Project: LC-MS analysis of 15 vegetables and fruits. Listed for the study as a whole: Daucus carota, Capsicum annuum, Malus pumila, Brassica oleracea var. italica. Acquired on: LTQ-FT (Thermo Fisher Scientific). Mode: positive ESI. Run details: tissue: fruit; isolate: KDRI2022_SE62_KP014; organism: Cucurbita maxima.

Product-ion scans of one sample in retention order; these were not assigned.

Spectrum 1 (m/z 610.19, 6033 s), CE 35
M/Z;Abund [%]
592.41;10
591.30;21
576.85;2
415.06;2
370.91;4
355.03;100
284.94;3
281.08;10
267.05;19
221.07;5

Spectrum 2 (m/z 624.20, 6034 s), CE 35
M/Z;Abund [%]
606.25;53
605.30;100
592.30;18
578.45;18
553.22;16
535.07;15
371.15;10
355.03;83
266.94;41
185.02;10

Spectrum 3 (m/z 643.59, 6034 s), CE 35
M/Z;Abund [%]
643.24;41
641.45;15
627.51;22
626.57;64
625.92;18
576.09;23
337.38;48
336.48;77
335.45;100
309.23;16

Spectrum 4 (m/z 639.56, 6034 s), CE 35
M/Z;Abund [%]
621.49;100
620.87;17
611.45;30
406.93;48
389.29;98
387.25;10
371.23;24
369.22;14
333.37;8
205.00;6

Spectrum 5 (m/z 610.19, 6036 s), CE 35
M/Z;Abund [%]
592.46;7
591.34;15
576.76;3
414.99;3
371.00;5
355.11;100
284.84;2
281.05;11
267.05;20
221.04;5

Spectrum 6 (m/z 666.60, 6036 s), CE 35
M/Z;Abund [%]
649.35;24
648.26;100
635.37;31
634.27;35
630.60;16
617.43;23
602.92;24
567.40;22
431.14;17
354.97;20

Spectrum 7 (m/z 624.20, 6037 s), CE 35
M/Z;Abund [%]
606.32;28
605.37;91
592.50;32
575.26;22
564.83;35
563.80;23
553.04;54
519.31;20
355.05;100
267.08;31

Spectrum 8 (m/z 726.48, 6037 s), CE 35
M/Z;Abund [%]
708.44;29
707.39;37
690.88;20
681.18;13
680.15;13
673.37;49
647.69;18
547.29;13
529.57;100
417.97;13

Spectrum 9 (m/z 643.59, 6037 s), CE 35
M/Z;Abund [%]
627.38;20
626.38;47
608.99;13
595.08;22
586.66;17
357.19;15
337.35;32
336.41;100
335.37;93
309.33;16

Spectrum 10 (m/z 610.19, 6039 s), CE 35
M/Z;Abund [%]
592.53;4
591.26;6
576.85;3
414.98;3
370.93;5
355.01;100
284.94;4
281.13;10
266.93;21
221.07;5

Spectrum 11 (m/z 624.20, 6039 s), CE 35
M/Z;Abund [%]
606.28;76
605.33;100
587.57;15
575.46;18
574.46;17
567.35;15
553.37;16
420.08;15
370.67;16
355.04;71

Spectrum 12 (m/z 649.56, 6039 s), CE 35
M/Z;Abund [%]
632.53;17
631.49;23
593.07;28
575.49;100
369.29;39
367.28;25
323.15;14
310.97;12
263.18;9
245.15;17

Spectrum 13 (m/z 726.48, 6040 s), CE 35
M/Z;Abund [%]
709.42;23
708.40;25
707.47;51
695.24;23
690.85;43
677.55;25
676.56;21
673.40;28
659.30;18
529.39;100

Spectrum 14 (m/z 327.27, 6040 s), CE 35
M/Z;Abund [%]
310.20;46
300.17;2
297.10;3
292.28;2
282.21;100
250.30;5
249.28;3
228.14;2
214.09;2
145.89;3

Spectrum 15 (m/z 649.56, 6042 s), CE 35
M/Z;Abund [%]
631.32;42
613.43;8
593.39;21
592.79;13
575.59;100
369.20;30
367.24;39
351.30;8
263.25;20
245.20;20

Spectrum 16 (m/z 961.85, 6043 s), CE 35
M/Z;Abund [%]
944.01;2
943.40;3
887.87;14
665.59;6
642.89;25
642.29;8
625.39;100
429.34;7
390.78;2
373.15;4

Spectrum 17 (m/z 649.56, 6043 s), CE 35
M/Z;Abund [%]
632.62;100
614.17;9
601.42;17
594.11;24
576.58;78
575.33;31
369.42;11
368.43;16
367.27;11
263.26;10

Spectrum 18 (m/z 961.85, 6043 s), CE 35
M/Z;Abund [%]
889.16;12
888.56;19
643.90;30
642.99;38
642.27;10
626.53;100
625.51;96
447.66;6
429.35;5
373.20;10

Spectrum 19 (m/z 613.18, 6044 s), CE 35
M/Z;Abund [%]
595.50;13
373.98;10
358.09;100
357.03;84
356.05;69
355.09;34
305.35;20
269.06;20
268.03;14
267.11;19

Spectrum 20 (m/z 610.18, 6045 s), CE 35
M/Z;Abund [%]
592.47;6
577.90;5
372.01;6
356.06;100
355.09;87
282.15;9
281.08;10
267.95;19
266.99;23
220.99;7

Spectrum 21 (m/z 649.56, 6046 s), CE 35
M/Z;Abund [%]
632.77;12
631.69;21
630.89;18
593.06;32
575.52;100
369.20;25
367.34;32
319.34;10
263.20;16
245.20;17

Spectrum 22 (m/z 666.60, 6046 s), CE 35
M/Z;Abund [%]
650.49;30
649.38;100
636.17;10
597.44;15
429.25;10
417.31;9
415.27;19
389.31;11
371.30;9
369.01;10

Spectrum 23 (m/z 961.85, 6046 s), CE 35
M/Z;Abund [%]
887.84;12
755.35;2
709.47;2
643.97;3
642.77;42
625.41;100
429.34;12
390.68;3
373.24;6
344.37;2

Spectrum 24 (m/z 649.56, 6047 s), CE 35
M/Z;Abund [%]
632.63;100
614.22;9
601.49;10
594.21;17
576.49;58
575.62;11
370.26;19
367.46;13
351.49;12
245.13;10

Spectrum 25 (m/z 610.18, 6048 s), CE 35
M/Z;Abund [%]
593.89;3
592.32;3
356.08;100
354.99;77
282.05;9
281.02;11
267.98;16
266.94;18
222.04;4
220.99;7

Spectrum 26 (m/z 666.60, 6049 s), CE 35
M/Z;Abund [%]
649.70;66
649.02;100
631.45;17
611.19;15
607.45;21
603.43;17
597.06;17
415.40;56
389.16;27
354.80;18

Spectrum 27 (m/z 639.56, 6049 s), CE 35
M/Z;Abund [%]
622.52;40
621.70;14
612.55;14
594.60;45
591.05;16
390.38;19
389.23;26
371.38;11
333.40;100
282.22;54

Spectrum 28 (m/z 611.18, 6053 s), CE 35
M/Z;Abund [%]
593.37;6
592.38;8
577.63;7
356.03;100
355.07;89
282.09;8
280.99;11
267.96;15
267.00;21
221.11;6

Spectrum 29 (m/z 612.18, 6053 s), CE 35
M/Z;Abund [%]
578.79;5
357.10;100
356.03;50
355.00;62
283.06;7
281.99;6
281.09;9
269.04;14
267.98;7
267.04;18

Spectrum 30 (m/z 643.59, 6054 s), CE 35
M/Z;Abund [%]
643.81;3
625.43;8
607.64;4
597.59;6
581.64;3
337.53;5
336.43;36
335.38;100
308.46;4
278.64;3

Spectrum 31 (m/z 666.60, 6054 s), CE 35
M/Z;Abund [%]
649.39;100
632.58;17
621.24;10
609.61;12
579.30;12
553.50;11
457.47;8
406.61;9
389.35;24
359.01;13

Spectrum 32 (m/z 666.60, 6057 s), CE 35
M/Z;Abund [%]
648.73;100
647.88;60
635.24;24
630.64;52
620.97;33
617.37;20
610.38;24
599.48;29
465.38;20
255.08;32

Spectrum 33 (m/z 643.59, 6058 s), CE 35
M/Z;Abund [%]
643.49;6
626.24;5
625.42;16
585.34;4
576.27;4
569.05;5
337.47;6
336.38;41
335.34;100
308.38;10

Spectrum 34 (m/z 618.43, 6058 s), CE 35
M/Z;Abund [%]
600.40;37
599.68;14
582.34;10
538.34;100
526.28;14
472.23;15
391.20;9
352.23;57
325.28;18
221.03;15

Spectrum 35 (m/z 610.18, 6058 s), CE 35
M/Z;Abund [%]
357.00;100
356.00;41
355.02;57
305.34;4
283.15;6
281.11;8
268.97;13
267.99;7
266.99;14
221.03;7

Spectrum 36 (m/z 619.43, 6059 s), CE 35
M/Z;Abund [%]
601.33;90
583.32;14
559.33;12
539.41;100
538.35;12
527.53;13
353.20;33
352.25;30
312.18;14
220.99;13

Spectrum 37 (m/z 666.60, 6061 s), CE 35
M/Z;Abund [%]
657.47;27
649.47;47
648.46;75
635.32;53
630.62;61
617.59;100
606.74;28
599.41;71
592.42;31
554.15;38

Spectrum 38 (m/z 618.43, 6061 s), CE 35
M/Z;Abund [%]
600.42;31
599.34;17
538.39;100
526.44;15
525.36;14
472.40;18
352.26;49
325.24;12
309.34;10
221.12;17

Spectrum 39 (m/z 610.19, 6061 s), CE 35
M/Z;Abund [%]
592.40;2
591.28;4
576.87;3
415.01;3
370.90;5
355.01;100
284.92;3
281.08;10
267.03;21
221.00;6

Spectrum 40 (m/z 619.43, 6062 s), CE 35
M/Z;Abund [%]
619.37;10
601.35;100
600.60;12
583.49;12
539.37;65
527.41;16
473.36;17
353.20;46
352.26;33
310.26;10

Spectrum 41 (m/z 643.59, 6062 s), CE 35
M/Z;Abund [%]
643.55;6
625.38;19
597.66;3
566.84;3
371.09;4
336.41;25
335.34;100
334.50;4
333.31;4
309.25;4

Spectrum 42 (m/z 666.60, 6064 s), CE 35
M/Z;Abund [%]
666.34;22
648.47;100
635.28;40
634.04;47
631.46;27
625.50;27
617.11;49
610.18;48
599.34;40
553.22;44

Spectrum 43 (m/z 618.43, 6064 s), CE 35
M/Z;Abund [%]
600.40;32
599.57;12
582.52;9
538.43;100
526.24;13
525.35;10
472.33;15
389.40;8
352.25;49
336.36;11

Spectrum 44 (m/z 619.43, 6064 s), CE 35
M/Z;Abund [%]
601.41;92
600.71;29
583.51;25
539.47;100
538.37;20
353.35;48
352.26;26
326.24;22
325.36;15
210.86;14

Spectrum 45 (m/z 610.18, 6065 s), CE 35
M/Z;Abund [%]
591.38;2
576.88;3
415.01;2
371.01;4
355.02;100
284.87;2
281.13;9
267.04;21
250.95;2
221.12;5

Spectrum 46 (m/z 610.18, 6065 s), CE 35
M/Z;Abund [%]
593.39;5
357.11;100
356.11;47
355.09;67
283.12;11
281.00;10
269.01;12
267.99;8
267.01;22
221.05;7

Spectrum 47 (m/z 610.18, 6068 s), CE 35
M/Z;Abund [%]
592.55;3
591.37;5
576.87;2
415.06;2
370.97;6
355.05;100
284.74;2
281.00;9
266.95;22
221.08;5

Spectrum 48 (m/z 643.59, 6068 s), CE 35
M/Z;Abund [%]
627.29;17
626.28;62
609.34;30
607.96;16
337.42;64
336.31;63
335.46;100
334.85;14
308.31;14
208.91;11

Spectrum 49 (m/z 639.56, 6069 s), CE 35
M/Z;Abund [%]
621.39;100
611.51;31
581.47;8
406.76;21
389.30;59
387.19;7
373.14;6
371.23;24
369.19;9
332.96;8

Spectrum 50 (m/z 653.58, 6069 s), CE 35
M/Z;Abund [%]
635.50;100
634.68;17
617.19;11
401.27;39
389.31;12
383.21;52
355.25;13
333.30;12
215.13;12
201.00;15

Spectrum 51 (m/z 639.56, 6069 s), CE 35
M/Z;Abund [%]
622.48;60
621.61;22
612.57;25
594.66;75
406.96;17
390.36;27
389.16;26
335.25;19
333.42;100
282.25;59

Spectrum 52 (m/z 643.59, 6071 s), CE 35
M/Z;Abund [%]
643.36;22
627.39;25
626.30;52
594.86;18
577.28;32
337.38;84
336.43;100
335.43;89
309.41;26
308.37;17

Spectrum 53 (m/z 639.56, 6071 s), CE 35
M/Z;Abund [%]
621.39;100
611.58;19
407.47;7
406.73;21
389.27;47
387.24;9
373.23;7
371.20;22
369.24;11
341.43;6

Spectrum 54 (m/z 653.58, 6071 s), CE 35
M/Z;Abund [%]
635.32;100
603.72;10
401.11;23
389.21;13
383.35;45
355.27;13
218.86;8
215.06;13
201.05;12
190.98;9

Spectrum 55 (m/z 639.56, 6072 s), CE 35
M/Z;Abund [%]
622.49;67
612.52;24
594.62;68
591.18;13
390.29;29
389.27;20
372.25;14
335.31;20
333.40;100
282.32;80

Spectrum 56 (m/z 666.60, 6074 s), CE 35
M/Z;Abund [%]
650.37;28
649.42;100
636.39;27
618.07;18
604.25;23
596.84;38
504.73;20
389.43;21
337.44;27
301.16;21

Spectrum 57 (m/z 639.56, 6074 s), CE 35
M/Z;Abund [%]
621.36;100
611.54;28
579.23;6
406.99;37
389.32;58
387.20;9
371.20;23
369.20;18
249.16;5
204.79;5

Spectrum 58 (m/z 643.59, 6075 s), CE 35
M/Z;Abund [%]
627.34;23
626.34;75
608.62;25
595.19;15
577.35;10
357.19;12
351.38;15
337.38;30
336.36;100
335.49;95

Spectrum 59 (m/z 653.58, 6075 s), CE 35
M/Z;Abund [%]
635.46;100
604.48;12
406.84;11
401.26;29
389.28;20
383.32;68
355.28;14
333.24;11
229.08;15
215.11;14

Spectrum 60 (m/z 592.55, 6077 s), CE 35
M/Z;Abund [%]
592.41;8
575.60;12
574.59;100
533.45;1
532.48;2
338.22;1
330.24;9
320.26;2
313.22;2
295.23;1

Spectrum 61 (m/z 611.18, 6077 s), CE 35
M/Z;Abund [%]
593.40;11
592.38;10
561.32;7
370.91;4
355.99;100
355.03;73
282.10;7
280.92;6
268.08;15
267.00;14

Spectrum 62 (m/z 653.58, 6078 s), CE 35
M/Z;Abund [%]
637.27;22
636.44;100
623.24;41
605.24;22
390.24;16
384.37;47
383.29;53
355.69;16
333.53;18
201.05;23

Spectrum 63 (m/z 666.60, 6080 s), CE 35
M/Z;Abund [%]
649.41;100
632.03;31
631.17;24
618.63;20
617.90;17
600.11;16
507.30;19
469.31;25
415.17;16
389.14;39

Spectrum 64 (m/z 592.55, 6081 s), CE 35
M/Z;Abund [%]
592.51;5
575.62;14
574.58;100
533.50;2
532.34;3
338.23;2
330.28;11
320.39;2
312.23;2
295.28;2

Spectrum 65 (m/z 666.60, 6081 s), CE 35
M/Z;Abund [%]
650.86;42
650.25;100
637.10;39
633.60;42
622.81;51
618.99;41
605.16;40
390.38;36
310.40;65
283.70;33

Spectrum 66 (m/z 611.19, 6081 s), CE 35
M/Z;Abund [%]
593.40;11
592.36;9
561.00;6
356.07;100
354.99;69
282.05;9
281.14;9
267.99;9
266.92;15
222.10;6

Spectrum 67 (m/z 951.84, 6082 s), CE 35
M/Z;Abund [%]
935.79;100
923.74;4
903.36;4
807.40;5
787.25;5
701.38;11
697.44;15
667.43;5
520.91;5
431.02;7

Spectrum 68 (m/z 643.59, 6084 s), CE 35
M/Z;Abund [%]
626.45;5
625.44;14
589.31;4
583.27;2
337.45;9
336.42;28
335.32;100
315.20;2
309.48;4
308.33;5

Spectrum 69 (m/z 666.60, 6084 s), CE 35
M/Z;Abund [%]
651.29;65
650.27;100
637.10;64
632.39;62
622.46;45
619.44;71
608.15;72
605.63;45
601.43;92
361.64;42

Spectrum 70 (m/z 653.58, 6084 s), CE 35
M/Z;Abund [%]
637.05;66
636.13;73
605.37;44
402.28;29
401.11;46
389.31;34
384.35;62
383.33;100
215.11;28
201.06;37

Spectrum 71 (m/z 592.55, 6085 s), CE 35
M/Z;Abund [%]
592.56;6
575.63;14
574.56;100
561.13;2
546.28;1
543.12;2
533.43;4
532.23;7
330.27;12
310.34;1

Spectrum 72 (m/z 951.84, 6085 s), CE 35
M/Z;Abund [%]
952.14;4
935.77;100
933.30;10
905.90;5
701.38;11
697.61;5
551.46;4
545.25;4
449.10;5
431.22;25

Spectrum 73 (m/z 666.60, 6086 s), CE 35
M/Z;Abund [%]
649.53;66
648.63;100
647.93;85
620.71;93
617.49;90
610.27;37
606.56;33
599.63;48
598.95;48
359.00;37

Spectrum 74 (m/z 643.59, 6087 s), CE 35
M/Z;Abund [%]
643.66;5
625.46;19
576.62;3
567.35;3
558.43;5
355.30;3
337.45;4
336.45;30
335.32;100
308.30;7

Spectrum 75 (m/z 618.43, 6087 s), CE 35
M/Z;Abund [%]
600.47;24
599.73;16
582.16;16
538.36;100
526.47;14
472.21;21
352.35;41
336.42;9
325.10;11
309.38;13

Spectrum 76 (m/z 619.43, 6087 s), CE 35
M/Z;Abund [%]
601.34;100
583.27;19
539.47;62
527.50;10
431.21;10
353.34;27
352.28;20
326.15;11
309.30;11
221.03;17

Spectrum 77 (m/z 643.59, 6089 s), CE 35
M/Z;Abund [%]
625.42;12
593.82;4
387.20;3
337.46;3
336.44;45
335.38;100
334.75;9
333.37;4
309.57;3
308.34;7

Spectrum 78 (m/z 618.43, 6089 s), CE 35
M/Z;Abund [%]
600.33;51
582.28;18
538.37;100
526.37;15
472.27;23
352.32;44
336.40;9
325.33;16
309.29;10
221.15;12

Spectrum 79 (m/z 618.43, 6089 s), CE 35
M/Z;Abund [%]
601.44;100
539.46;69
538.62;12
527.39;14
353.27;26
352.22;18
326.09;15
325.06;10
309.37;11
221.15;15

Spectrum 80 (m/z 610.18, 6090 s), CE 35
M/Z;Abund [%]
592.53;8
591.41;11
549.66;2
415.09;3
371.06;6
355.10;100
284.95;3
281.02;11
267.01;17
221.03;6

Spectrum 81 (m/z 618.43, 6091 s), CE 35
M/Z;Abund [%]
600.20;64
538.31;100
526.47;9
472.27;18
352.34;41
336.33;9
325.10;7
309.34;8
221.00;10
207.15;7

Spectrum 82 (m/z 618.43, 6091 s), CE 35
M/Z;Abund [%]
601.41;100
583.63;9
561.55;7
539.25;55
538.27;11
527.44;10
473.35;13
472.30;10
353.27;30
352.18;10

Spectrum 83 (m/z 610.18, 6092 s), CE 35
M/Z;Abund [%]
592.90;6
591.32;9
576.97;3
370.98;7
355.01;100
284.75;5
281.05;9
266.95;20
250.94;3
221.02;4

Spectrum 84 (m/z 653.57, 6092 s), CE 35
M/Z;Abund [%]
637.14;28
636.47;80
623.26;26
605.42;26
401.14;45
389.25;29
384.25;84
383.19;100
355.28;27
331.11;26

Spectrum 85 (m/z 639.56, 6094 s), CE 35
M/Z;Abund [%]
622.48;89
621.50;14
612.54;14
594.62;69
406.77;14
390.25;20
389.16;18
371.14;13
333.39;100
282.25;83

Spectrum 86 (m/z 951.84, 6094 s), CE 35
M/Z;Abund [%]
951.98;6
935.83;100
933.54;12
769.33;3
755.63;5
701.20;7
697.65;11
695.26;6
681.67;4
430.86;10

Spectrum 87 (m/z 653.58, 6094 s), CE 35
M/Z;Abund [%]
637.31;23
636.36;100
623.09;22
605.30;25
402.32;18
389.53;26
384.26;50
383.29;80
218.99;24
201.07;27

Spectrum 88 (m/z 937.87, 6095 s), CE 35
M/Z;Abund [%]
937.67;25
919.25;26
888.54;18
775.34;17
677.17;13
668.93;12
659.44;12
433.36;13
431.13;18
417.09;100

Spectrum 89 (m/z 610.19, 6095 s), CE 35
M/Z;Abund [%]
593.26;4
592.42;6
591.43;15
576.85;4
549.38;5
370.88;5
355.10;100
280.99;11
266.99;19
221.05;5

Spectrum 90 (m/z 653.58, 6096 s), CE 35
M/Z;Abund [%]
635.57;83
634.89;25
599.38;14
471.51;13
401.20;31
389.24;20
383.22;100
371.18;17
355.31;11
200.99;17

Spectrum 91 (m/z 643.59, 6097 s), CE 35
M/Z;Abund [%]
629.27;7
627.36;6
626.52;22
576.95;8
445.39;6
337.29;28
336.41;73
335.43;100
309.39;7
267.22;6

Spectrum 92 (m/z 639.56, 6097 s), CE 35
M/Z;Abund [%]
621.45;100
620.83;9
611.47;19
406.68;47
389.25;60
387.24;14
373.26;8
371.33;28
369.32;11
333.38;8

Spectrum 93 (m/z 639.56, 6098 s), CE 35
M/Z;Abund [%]
622.50;95
621.50;48
612.59;14
594.59;96
573.20;19
407.14;20
390.36;19
389.32;30
333.42;92
282.26;100

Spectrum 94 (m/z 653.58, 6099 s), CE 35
M/Z;Abund [%]
635.52;100
634.78;52
401.21;42
389.24;22
383.20;98
373.34;18
371.33;18
355.23;16
215.04;17
200.89;22

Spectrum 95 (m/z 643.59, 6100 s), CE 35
M/Z;Abund [%]
626.40;13
612.98;9
609.12;8
608.35;19
577.22;12
553.80;9
337.43;25
336.43;97
335.38;100
291.37;8

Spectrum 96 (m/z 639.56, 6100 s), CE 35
M/Z;Abund [%]
621.36;100
611.39;19
581.60;4
565.23;5
406.72;22
389.36;28
388.75;6
387.06;8
371.27;16
369.58;6

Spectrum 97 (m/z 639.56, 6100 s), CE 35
M/Z;Abund [%]
622.51;62
621.73;46
594.54;67
406.78;12
390.33;17
389.20;30
372.27;12
371.26;11
333.37;100
282.16;59

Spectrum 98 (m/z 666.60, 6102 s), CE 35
M/Z;Abund [%]
649.43;100
613.58;17
607.25;14
593.30;18
561.16;19
549.42;14
429.00;13
415.32;28
389.14;18
311.33;21

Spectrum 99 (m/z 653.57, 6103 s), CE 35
M/Z;Abund [%]
635.62;86
634.86;34
401.04;36
389.34;24
383.28;100
369.29;19
355.30;18
229.07;17
215.07;22
201.03;18

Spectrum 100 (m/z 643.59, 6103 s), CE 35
M/Z;Abund [%]
627.42;14
626.44;43
612.42;11
609.48;10
587.55;11
576.98;10
556.64;11
337.36;13
336.38;100
335.36;88

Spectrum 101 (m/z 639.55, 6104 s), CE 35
M/Z;Abund [%]
621.47;100
620.71;15
611.50;38
430.11;10
406.95;25
389.39;68
387.39;9
386.64;14
371.20;24
369.10;11

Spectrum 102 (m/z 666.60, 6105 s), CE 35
M/Z;Abund [%]
649.25;100
618.17;12
617.55;10
593.30;14
509.27;13
507.34;10
429.31;10
415.36;31
407.16;26
389.18;22

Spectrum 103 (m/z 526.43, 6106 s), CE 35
M/Z;Abund [%]
509.77;2
509.09;100
494.54;6
477.39;3
428.20;2
385.31;2
330.53;3
327.14;92
221.12;5
177.11;2

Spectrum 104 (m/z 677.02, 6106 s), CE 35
M/Z;Abund [%]
659.27;66
658.44;100
640.95;18
615.00;15
609.37;19
605.25;16
557.56;17
503.46;19
327.56;14
279.18;14

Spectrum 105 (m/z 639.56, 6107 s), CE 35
M/Z;Abund [%]
623.55;41
622.82;15
622.22;14
612.56;17
595.41;57
335.39;74
334.29;43
333.31;100
283.26;35
282.17;33

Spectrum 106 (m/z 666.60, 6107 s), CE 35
M/Z;Abund [%]
649.43;100
635.46;20
631.13;26
621.41;27
597.34;21
582.39;13
554.42;17
421.31;13
406.93;14
389.32;34

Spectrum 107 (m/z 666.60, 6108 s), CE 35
M/Z;Abund [%]
650.46;100
633.11;24
632.17;38
622.70;75
619.31;48
601.39;56
437.32;34
390.44;22
389.33;27
310.38;46

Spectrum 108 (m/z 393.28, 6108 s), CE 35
M/Z;Abund [%]
375.29;100
351.15;17
253.13;18
239.11;42
231.10;19
197.17;17
195.15;21
175.14;24
159.04;29
157.09;25

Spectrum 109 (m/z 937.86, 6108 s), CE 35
M/Z;Abund [%]
937.81;74
909.83;18
869.27;27
775.67;24
685.64;24
452.29;22
449.24;53
431.06;100
427.39;22
417.11;92

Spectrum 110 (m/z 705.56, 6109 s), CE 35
M/Z;Abund [%]
687.46;100
686.64;39
645.55;26
617.32;27
613.41;32
547.51;24
375.32;74
357.12;22
327.24;20
233.29;34

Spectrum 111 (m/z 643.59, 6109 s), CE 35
M/Z;Abund [%]
643.32;4
625.46;7
607.29;4
597.51;4
585.67;4
576.25;4
337.43;6
336.48;36
335.35;100
308.36;9

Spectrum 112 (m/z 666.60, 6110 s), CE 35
M/Z;Abund [%]
651.44;30
650.50;100
615.64;19
605.15;32
571.83;19
415.30;24
390.07;25
361.48;21
313.43;22
310.21;60

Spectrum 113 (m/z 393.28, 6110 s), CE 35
M/Z;Abund [%]
375.27;100
357.33;18
301.18;19
253.23;17
235.08;17
225.09;22
222.93;19
213.15;16
157.03;19
144.90;14

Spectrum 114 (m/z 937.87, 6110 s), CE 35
M/Z;Abund [%]
937.67;21
922.84;26
919.69;24
890.75;15
789.56;17
707.18;17
433.08;30
431.05;44
417.23;100
401.29;16

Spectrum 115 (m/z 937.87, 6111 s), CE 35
M/Z;Abund [%]
920.53;25
902.66;16
686.52;12
669.50;19
519.12;15
449.13;17
435.21;25
431.08;49
418.22;34
417.13;100

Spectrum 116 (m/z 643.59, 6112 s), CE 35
M/Z;Abund [%]
643.45;5
626.08;6
625.35;6
607.46;5
597.38;3
337.11;4
336.43;34
335.40;100
334.10;5
308.34;4

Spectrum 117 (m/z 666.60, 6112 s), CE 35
M/Z;Abund [%]
651.35;30
650.54;100
649.74;31
637.27;37
632.21;22
619.60;21
618.88;24
499.45;21
429.59;29
397.35;26

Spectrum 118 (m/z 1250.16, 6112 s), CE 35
M/Z;Abund [%]
1234.66;25
1233.69;100
1013.01;5
996.54;5
995.59;72
982.30;11
981.52;21
743.31;25
729.37;5
491.26;4
